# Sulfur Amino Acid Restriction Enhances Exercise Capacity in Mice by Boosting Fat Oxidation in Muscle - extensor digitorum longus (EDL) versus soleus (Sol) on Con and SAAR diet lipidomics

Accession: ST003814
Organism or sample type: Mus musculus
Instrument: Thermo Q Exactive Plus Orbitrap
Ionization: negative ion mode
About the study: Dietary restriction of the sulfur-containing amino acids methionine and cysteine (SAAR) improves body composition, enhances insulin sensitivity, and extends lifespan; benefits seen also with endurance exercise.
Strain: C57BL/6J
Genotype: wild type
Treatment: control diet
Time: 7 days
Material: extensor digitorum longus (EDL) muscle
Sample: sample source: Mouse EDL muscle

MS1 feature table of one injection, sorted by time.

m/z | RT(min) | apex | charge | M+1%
602.530 | 15.74 | 3.4e5 | 1 | 45
728.595 | 15.74 | 2.8e5 | - | -
771.631 | 15.74 | 2.1e5 | - | -
997.860 | 15.74 | 2.0e5 | 1 | 61
287.114 | 15.74 | 1.8e5 | - | -
926.590 | 15.74 | 1.8e5 | - | -
473.400 | 15.74 | 1.7e5 | - | -
325.167 | 15.74 | 1.7e5 | - | -
259.083 | 15.74 | 1.4e5 | - | -
701.578 | 15.74 | 1.4e5 | - | -
301.202 | 15.74 | 1.0e5 | - | -
387.203 | 15.74 | 9.7e4 | - | -
285.171 | 15.74 | 9.5e4 | - | -
271.083 | 15.74 | 8.6e4 | - | -
627.576 | 15.77 | 4.1e5 | - | -
778.597 | 15.77 | 3.2e5 | - | -
726.564 | 15.77 | 3.0e5 | - | -
727.531 | 15.77 | 1.9e5 | - | -
768.672 | 15.77 | 1.4e5 | - | -
758.572 | 15.77 | 1.2e5 | - | -
797.591 | 15.77 | 1.1e5 | - | -
906.606 | 15.77 | 8.5e4 | - | -
566.552 | 15.77 | 7.1e4 | - | -
753.583 | 15.79 | 3.9e5 | - | -
797.648 | 15.79 | 3.0e5 | - | -
754.547 | 15.79 | 1.9e5 | 1 | 66
956.664 | 15.79 | 1.8e5 | - | -
821.591 | 15.79 | 1.3e5 | - | -
857.595 | 15.79 | 8.7e4 | - | -
227.165 | 15.79 | 7.0e4 | - | -
929.649 | 15.81 | 4.1e5 | 1 | 78
940.671 | 15.81 | 4.1e5 | 1 | 59
597.583 | 15.81 | 1.3e5 | - | -
916.625 | 15.81 | 1.2e5 | - | -
870.869 | 15.81 | 8.9e4 | - | -
290.969 | 15.81 | 7.7e4 | - | -
553.447 | 15.84 | 1.3e5 | - | -
710.315 | 15.84 | 9.2e4 | - | -
743.529 | 15.86 | 4.6e5 | 1 | 45
594.547 | 15.86 | 2.7e5 | - | -
623.076 | 15.86 | 7.7e4 | - | -
714.302 | 15.88 | 4.5e5 | 1 | 31
723.537 | 15.88 | 4.4e5 | 1 | 51
702.497 | 15.88 | 2.6e5 | 1 | 46
860.638 | 15.88 | 2.6e5 | - | -
609.559 | 15.88 | 2.1e5 | - | -
563.553 | 15.88 | 2.1e5 | 1 | 33
578.553 | 15.88 | 2.0e5 | 1 | 30
745.707 | 15.88 | 1.7e5 | 1 | 54
892.567 | 15.88 | 1.7e5 | 1 | 53
824.663 | 15.88 | 1.7e5 | 1 | 51
685.506 | 15.88 | 1.3e5 | - | -
742.537 | 15.88 | 1.3e5 | - | -
887.656 | 15.88 | 1.1e5 | - | -
966.688 | 15.88 | 9.6e4 | - | -
819.790 | 15.88 | 8.9e4 | - | -
505.499 | 15.88 | 8.5e4 | - | -
719.485 | 15.88 | 7.7e4 | - | -
786.519 | 15.91 | 3.4e5 | 1 | 58
813.539 | 15.91 | 2.0e5 | 1 | 63
713.620 | 15.91 | 1.1e5 | - | -
673.651 | 15.91 | 7.6e4 | - | -
695.527 | 15.93 | 2.4e5 | 1 | 38
762.510 | 15.93 | 1.8e5 | - | -
698.504 | 15.93 | 1.4e5 | - | -
613.505 | 15.93 | 8.8e4 | - | -
627.477 | 15.95 | 3.4e5 | 1 | 44
818.591 | 15.95 | 1.4e5 | - | -
719.692 | 15.95 | 9.9e4 | - | -
841.579 | 15.95 | 8.4e4 | - | -
836.538 | 15.95 | 8.2e4 | - | -
720.356 | 15.95 | 7.7e4 | - | -
738.661 | 15.98 | 1.4e5 | - | -
538.493 | 15.98 | 1.1e5 | - | -
850.610 | 15.98 | 7.9e4 | 1 | 74
835.300 | 15.98 | 7.8e4 | - | -
681.530 | 15.98 | 7.2e4 | - | -
538.520 | 15.98 | 6.5e4 | - | -
701.494 | 16.00 | 2.3e5 | - | -
848.695 | 16.00 | 1.8e5 | - | -
772.525 | 16.00 | 7.2e4 | - | -
818.629 | 16.02 | 4.7e5 | 1 | 45
924.676 | 16.02 | 1.4e5 | 1 | 52
769.544 | 16.02 | 1.2e5 | - | -
782.651 | 16.02 | 9.4e4 | - | -
647.635 | 16.02 | 9.3e4 | - | -
709.565 | 16.02 | 6.7e4 | - | -
537.489 | 16.05 | 2.6e5 | - | -
800.660 | 16.05 | 1.9e5 | 1 | 39
775.755 | 16.05 | 7.8e4 | - | -
797.604 | 16.05 | 7.6e4 | - | -
702.608 | 16.05 | 7.5e4 | - | -
748.520 | 16.05 | 7.5e4 | - | -
729.528 | 16.05 | 7.1e4 | - | -
887.553 | 16.05 | 6.8e4 | - | -
891.718 | 16.05 | 6.5e4 | - | -
884.579 | 16.07 | 3.3e5 | 1 | 56
639.522 | 16.07 | 1.5e5 | 1 | 45
745.544 | 16.07 | 1.4e5 | - | -
900.670 | 16.07 | 1.4e5 | 1 | 58
984.742 | 16.07 | 1.3e5 | 1 | 79
860.536 | 16.07 | 1.1e5 | 1 | 71
661.651 | 16.07 | 9.9e4 | - | -
875.714 | 16.07 | 9.3e4 | - | -
704.513 | 16.07 | 7.0e4 | - | -
836.644 | 16.09 | 3.6e5 | - | -
837.645 | 16.09 | 3.2e5 | 1 | 52
950.693 | 16.09 | 2.7e5 | 1 | 59
653.493 | 16.09 | 2.5e5 | 1 | 56
871.662 | 16.09 | 2.3e5 | - | -
721.546 | 16.09 | 1.7e5 | 1 | 38
808.667 | 16.09 | 1.7e5 | 1 | 60
863.663 | 16.09 | 1.6e5 | 1 | 44
692.343 | 16.09 | 1.1e5 | - | -
680.512 | 16.09 | 7.4e4 | - | -
926.646 | 16.09 | 7.4e4 | - | -
772.587 | 16.12 | 6.0e5 | 1 | 43
710.644 | 16.12 | 5.3e5 | 1 | 53
754.578 | 16.12 | 4.1e5 | 1 | 35
835.646 | 16.12 | 4.1e5 | - | -
941.695 | 16.12 | 3.9e5 | 1 | 62
683.625 | 16.12 | 2.5e5 | 1 | 50
862.663 | 16.12 | 1.8e5 | - | -
649.590 | 16.12 | 1.2e5 | - | -
724.517 | 16.12 | 1.1e5 | - | -
917.649 | 16.12 | 9.1e4 | 1 | 69
893.609 | 16.12 | 7.8e4 | - | -
596.564 | 16.12 | 7.4e4 | - | -
858.601 | 16.12 | 6.8e4 | - | -
535.508 | 16.14 | 6.9e4 | - | -
848.640 | 16.17 | 5.1e5 | 1 | 55
997.856 | 16.17 | 3.5e5 | 1 | 69
812.662 | 16.17 | 3.0e5 | 1 | 58
723.584 | 16.17 | 1.7e5 | 1 | 52
885.709 | 16.17 | 1.5e5 | - | -
689.683 | 16.17 | 1.2e5 | 1 | 55
973.810 | 16.17 | 1.2e5 | 1 | 79
477.393 | 16.17 | 1.2e5 | - | -
969.610 | 16.17 | 8.8e4 | 1 | 77
610.579 | 16.19 | 3.5e5 | 1 | 41
661.440 | 16.19 | 2.9e5 | 1 | 40
573.489 | 16.19 | 1.0e5 | - | -
981.873 | 16.19 | 9.4e4 | 1 | 63
615.443 | 16.19 | 9.0e4 | - | -
804.588 | 16.21 | 5.7e5 | 1 | 50
727.554 | 16.21 | 5.2e5 | - | -
479.484 | 16.21 | 2.5e5 | 1 | 37
807.632 | 16.21 | 1.6e5 | 1 | 53
703.513 | 16.21 | 8.1e4 | - | -
733.709 | 16.21 | 7.0e4 | - | -
519.421 | 16.21 | 6.3e4 | - | -
628.545 | 16.24 | 2.3e5 | 1 | 41
501.432 | 16.24 | 2.1e5 | 1 | 35
798.604 | 16.24 | 1.6e5 | 1 | 50
805.765 | 16.24 | 9.8e4 | 1 | 62
569.437 | 16.24 | 8.5e4 | - | -
979.791 | 16.24 | 7.7e4 | - | -
923.855 | 16.24 | 7.7e4 | 1 | 79
713.537 | 16.24 | 7.7e4 | - | -
696.637 | 16.24 | 6.9e4 | - | -
993.797 | 16.24 | 6.5e4 | - | -
655.564 | 16.26 | 3.6e5 | 1 | 48
670.532 | 16.26 | 3.3e5 | - | -
647.484 | 16.26 | 2.9e5 | 1 | 43
713.622 | 16.26 | 2.2e5 | 1 | 63
844.688 | 16.26 | 1.9e5 | 1 | 49
728.343 | 16.26 | 1.7e5 | 1 | 33
592.568 | 16.26 | 1.6e5 | - | -
637.591 | 16.26 | 1.3e5 | - | -
820.645 | 16.26 | 9.8e4 | - | -
851.772 | 16.26 | 8.9e4 | - | -
665.537 | 16.26 | 8.9e4 | - | -
823.740 | 16.26 | 8.7e4 | 1 | 59
646.487 | 16.26 | 7.8e4 | - | -
421.406 | 16.26 | 7.5e4 | - | -
728.262 | 16.26 | 7.5e4 | - | -
653.470 | 16.28 | 1.2e5 | - | -
701.323 | 16.28 | 8.9e4 | - | -
775.754 | 16.28 | 7.5e4 | - | -
773.738 | 16.28 | 6.6e4 | - | -
951.887 | 16.28 | 6.3e4 | 1 | 74
926.687 | 16.31 | 8.3e4 | - | -
549.525 | 16.33 | 8.3e4 | - | -
791.749 | 16.33 | 8.1e4 | - | -
591.453 | 16.33 | 8.1e4 | - | -
819.594 | 16.33 | 8.0e4 | - | -
981.768 | 16.33 | 7.4e4 | - | -
856.689 | 16.38 | 4.7e5 | 1 | 57
832.645 | 16.38 | 2.1e5 | 1 | 59
696.549 | 16.38 | 2.1e5 | - | -
673.504 | 16.38 | 2.0e5 | - | -
699.522 | 16.38 | 1.7e5 | - | -
846.599 | 16.38 | 1.5e5 | - | -
639.521 | 16.38 | 1.2e5 | - | -
313.218 | 16.38 | 1.1e5 | - | -
849.754 | 16.38 | 9.2e4 | - | -
756.354 | 16.38 | 6.4e4 | - | -
700.519 | 16.40 | 4.4e5 | 1 | 34
877.784 | 16.40 | 8.5e4 | 1 | 75
221.843 | 16.40 | 7.3e4 | - | -
299.202 | 16.42 | 1.6e5 | - | -
872.618 | 16.42 | 1.0e5 | - | -
822.603 | 16.42 | 9.5e4 | - | -
521.437 | 16.42 | 9.0e4 | - | -
758.957 | 16.42 | 6.8e4 | - | -
876.681 | 16.45 | 5.8e5 | 1 | 57
678.605 | 16.45 | 5.2e5 | 1 | 44
747.723 | 16.45 | 2.9e5 | 1 | 43
931.663 | 16.45 | 2.2e5 | 1 | 61
533.530 | 16.45 | 1.5e5 | - | -
799.661 | 16.45 | 1.4e5 | 1 | 59
813.598 | 16.45 | 1.2e5 | 1 | 57
731.581 | 16.45 | 7.5e4 | - | -
958.680 | 16.45 | 7.5e4 | - | -
292.025 | 16.45 | 6.9e4 | - | -
907.622 | 16.45 | 6.6e4 | - | -
848.618 | 16.47 | 9.9e4 | - | -
754.658 | 16.47 | 8.3e4 | - | -
681.582 | 16.49 | 2.3e5 | - | -
944.658 | 16.49 | 2.1e5 | 1 | 54
656.512 | 16.49 | 1.5e5 | - | -
657.579 | 16.49 | 1.2e5 | - | -
899.723 | 16.49 | 1.1e5 | - | -
630.560 | 16.49 | 1.1e5 | - | -
625.438 | 16.49 | 1.1e5 | 1 | 49
922.612 | 16.49 | 7.7e4 | - | -
707.596 | 16.52 | 4.4e5 | 1 | 40
680.578 | 16.52 | 2.6e5 | - | -
773.589 | 16.52 | 1.9e5 | 1 | 65
787.755 | 16.52 | 1.5e5 | 1 | 66
682.577 | 16.52 | 1.4e5 | - | -
687.667 | 16.52 | 1.1e5 | - | -
920.613 | 16.52 | 9.3e4 | - | -
698.632 | 16.52 | 8.8e4 | - | -
845.798 | 16.52 | 8.6e4 | - | -
250.145 | 16.52 | 6.9e4 | - | -
659.481 | 16.52 | 6.8e4 | - | -
644.598 | 16.54 | 1.3e5 | - | -
725.646 | 16.54 | 6.7e4 | - | -
756.592 | 16.56 | 3.8e5 | 1 | 37
501.432 | 16.56 | 1.2e5 | - | -
557.437 | 16.56 | 1.1e5 | - | -
726.535 | 16.56 | 1.0e5 | - | -
301.217 | 16.56 | 9.3e4 | - | -
657.507 | 16.56 | 9.1e4 | - | -
705.508 | 16.56 | 6.8e4 | - | -
655.508 | 16.59 | 2.4e5 | - | -
703.509 | 16.59 | 2.2e5 | - | -
723.563 | 16.59 | 1.1e5 | 1 | 48
866.340 | 16.59 | 1.1e5 | - | -
730.529 | 16.59 | 1.1e5 | - | -
771.560 | 16.59 | 1.1e5 | - | -
637.591 | 16.59 | 1.1e5 | - | -
259.816 | 16.59 | 7.1e4 | - | -
666.605 | 16.61 | 4.8e5 | 1 | 48
627.561 | 16.61 | 4.6e5 | 1 | 40
571.453 | 16.61 | 3.6e5 | 1 | 39
565.521 | 16.61 | 3.3e5 | - | -
709.540 | 16.61 | 1.4e5 | - | -
641.537 | 16.61 | 1.4e5 | - | -
962.597 | 16.61 | 1.3e5 | - | -
591.573 | 16.61 | 1.2e5 | - | -
807.609 | 16.61 | 9.9e4 | - | -
789.626 | 16.61 | 8.8e4 | - | -
761.738 | 16.61 | 7.1e4 | - | -
416.022 | 16.61 | 6.7e4 | - | -
747.560 | 16.63 | 1.8e5 | - | -
981.872 | 16.63 | 1.2e5 | 1 | 68
669.581 | 16.63 | 9.3e4 | - | -
563.540 | 16.63 | 7.8e4 | - | -
679.510 | 16.66 | 3.5e5 | 1 | 50
685.542 | 16.66 | 2.8e5 | 1 | 52
753.570 | 16.66 | 2.1e5 | 1 | 74
706.528 | 16.66 | 1.4e5 | - | -
780.708 | 16.66 | 1.2e5 | - | -
750.532 | 16.66 | 9.5e4 | - | -
547.546 | 16.66 | 7.0e4 | - | -
753.692 | 16.66 | 6.6e4 | - | -
566.552 | 16.68 | 3.0e5 | 1 | 35
695.596 | 16.68 | 8.1e4 | - | -
782.610 | 16.68 | 8.1e4 | - | -
668.578 | 16.68 | 6.8e4 | - | -
873.678 | 16.70 | 4.8e5 | 1 | 54
952.708 | 16.70 | 4.7e5 | 1 | 50
902.686 | 16.70 | 4.3e5 | 1 | 61
810.681 | 16.70 | 2.7e5 | 1 | 65
928.663 | 16.70 | 1.2e5 | 1 | 66
836.681 | 16.70 | 1.1e5 | 1 | 60
878.642 | 16.70 | 9.2e4 | - | -
864.671 | 16.73 | 3.1e5 | 1 | 59
889.718 | 16.73 | 3.1e5 | 1 | 29
566.524 | 16.73 | 1.3e5 | - | -
667.552 | 16.73 | 1.1e5 | - | -
692.621 | 16.75 | 5.6e5 | 1 | 50
729.568 | 16.75 | 5.0e5 | 1 | 55
735.697 | 16.75 | 2.1e5 | 1 | 47
201.802 | 16.75 | 1.8e5 | - | -
220.147 | 16.75 | 8.6e4 | - | -
718.315 | 16.75 | 8.0e4 | - | -
830.608 | 16.75 | 7.4e4 | - | -
699.479 | 16.75 | 7.3e4 | - | -
703.697 | 16.78 | 8.7e4 | - | -
915.695 | 16.78 | 6.9e4 | - | -
887.724 | 16.80 | 2.2e5 | - | -
738.664 | 16.80 | 9.8e4 | - | -
720.375 | 16.80 | 8.5e4 | - | -
683.196 | 16.82 | 5.0e5 | 1 | 45
595.578 | 16.82 | 2.2e5 | 1 | 40
800.618 | 16.82 | 1.8e5 | 1 | 52
731.730 | 16.82 | 1.1e5 | 1 | 47
900.715 | 16.85 | 2.2e5 | 1 | 60
712.648 | 16.85 | 1.3e5 | - | -
742.663 | 16.85 | 9.8e4 | - | -
760.283 | 16.85 | 8.7e4 | - | -
719.616 | 16.85 | 7.5e4 | - | -
877.675 | 16.85 | 7.1e4 | - | -
537.489 | 16.87 | 1.7e5 | 1 | 34
638.611 | 16.87 | 1.3e5 | - | -
826.635 | 16.87 | 1.3e5 | - | -
681.527 | 16.87 | 6.9e4 | - | -
705.568 | 16.89 | 5.5e5 | 1 | 43
848.676 | 16.89 | 1.7e5 | 1 | 55
758.645 | 16.89 | 1.6e5 | - | -
928.701 | 16.89 | 1.6e5 | 1 | 62
611.527 | 16.89 | 1.6e5 | 1 | 48
847.816 | 16.89 | 7.8e4 | - | -
954.722 | 16.89 | 6.3e4 | - | -
961.736 | 16.92 | 8.5e4 | - | -
723.542 | 16.92 | 8.0e4 | - | -
620.599 | 16.94 | 4.5e5 | 1 | 41
521.530 | 16.94 | 2.6e5 | 1 | 37
699.559 | 16.94 | 1.2e5 | - | -
666.605 | 16.94 | 1.1e5 | - | -
766.628 | 16.94 | 9.6e4 | - | -
631.508 | 16.96 | 1.7e5 | 1 | 42
806.598 | 16.99 | 3.0e5 | 1 | 74
449.436 | 16.99 | 1.8e5 | 1 | 35
639.632 | 16.99 | 1.2e5 | - | -
930.887 | 16.99 | 1.2e5 | - | -
758.947 | 16.99 | 9.4e4 | - | -
860.674 | 16.99 | 8.7e4 | - | -
749.589 | 16.99 | 8.4e4 | - | -
892.695 | 16.99 | 7.4e4 | - | -
720.354 | 16.99 | 6.4e4 | - | -
431.337 | 16.99 | 6.4e4 | - | -
529.463 | 17.01 | 5.4e5 | 1 | 38
549.562 | 17.01 | 4.7e5 | 1 | 42
637.542 | 17.01 | 1.9e5 | 1 | 47
884.720 | 17.01 | 1.3e5 | 1 | 56
902.856 | 17.01 | 1.1e5 | 1 | 83
916.701 | 17.01 | 8.9e4 | - | -
941.710 | 17.01 | 8.1e4 | 1 | 60
789.770 | 17.03 | 2.1e5 | 1 | 61
850.634 | 17.03 | 6.7e4 | - | -
657.524 | 17.06 | 8.4e4 | - | -
831.557 | 17.06 | 6.3e4 | - | -
901.741 | 17.08 | 6.4e4 | - | -
917.708 | 17.10 | 3.9e5 | 1 | 64
577.556 | 17.10 | 6.7e4 | - | -
893.663 | 17.10 | 6.7e4 | - | -
559.453 | 17.13 | 1.4e5 | 1 | 39
914.731 | 17.13 | 1.3e5 | 1 | 52
829.802 | 17.13 | 1.3e5 | 1 | 61
752.676 | 17.13 | 1.1e5 | - | -
683.640 | 17.13 | 1.1e5 | - | -
731.586 | 17.13 | 1.1e5 | - | -
862.592 | 17.13 | 9.2e4 | - | -
640.633 | 17.13 | 7.2e4 | - | -
690.644 | 17.13 | 6.7e4 | - | -
711.558 | 17.15 | 3.5e5 | 1 | 54
702.619 | 17.15 | 1.1e5 | - | -
729.712 | 17.15 | 7.9e4 | - | -
723.480 | 17.15 | 7.6e4 | 2 | 92
726.665 | 17.17 | 2.0e5 | - | -
707.585 | 17.17 | 1.9e5 | 1 | 48
575.578 | 17.17 | 1.3e5 | 1 | 48
653.470 | 17.17 | 1.0e5 | - | -
573.468 | 17.20 | 2.5e5 | 1 | 46
738.661 | 17.20 | 1.5e5 | - | -
967.723 | 17.20 | 9.1e4 | - | -
759.759 | 17.24 | 5.5e5 | 1 | 57
634.614 | 17.24 | 3.5e5 | 1 | 41
894.370 | 17.24 | 1.6e5 | 1 | 56
780.392 | 17.24 | 9.3e4 | - | -
679.637 | 17.27 | 2.9e5 | 1 | 35
990.628 | 17.27 | 2.0e5 | 1 | 52
825.635 | 17.27 | 1.1e5 | - | -
822.758 | 17.27 | 6.9e4 | - | -
950.768 | 17.27 | 6.7e4 | - | -
834.604 | 17.27 | 6.5e4 | - | -
943.725 | 17.29 | 5.6e5 | 1 | 61
720.653 | 17.29 | 2.1e5 | - | -
919.679 | 17.29 | 1.1e5 | 1 | 63
963.749 | 17.29 | 8.4e4 | - | -
474.286 | 17.29 | 8.3e4 | - | -
255.363 | 17.29 | 7.5e4 | - | -
722.651 | 17.29 | 6.4e4 | - | -
731.729 | 17.31 | 1.0e5 | - | -
724.487 | 17.31 | 8.9e4 | 2 | 95
597.583 | 17.31 | 8.8e4 | - | -
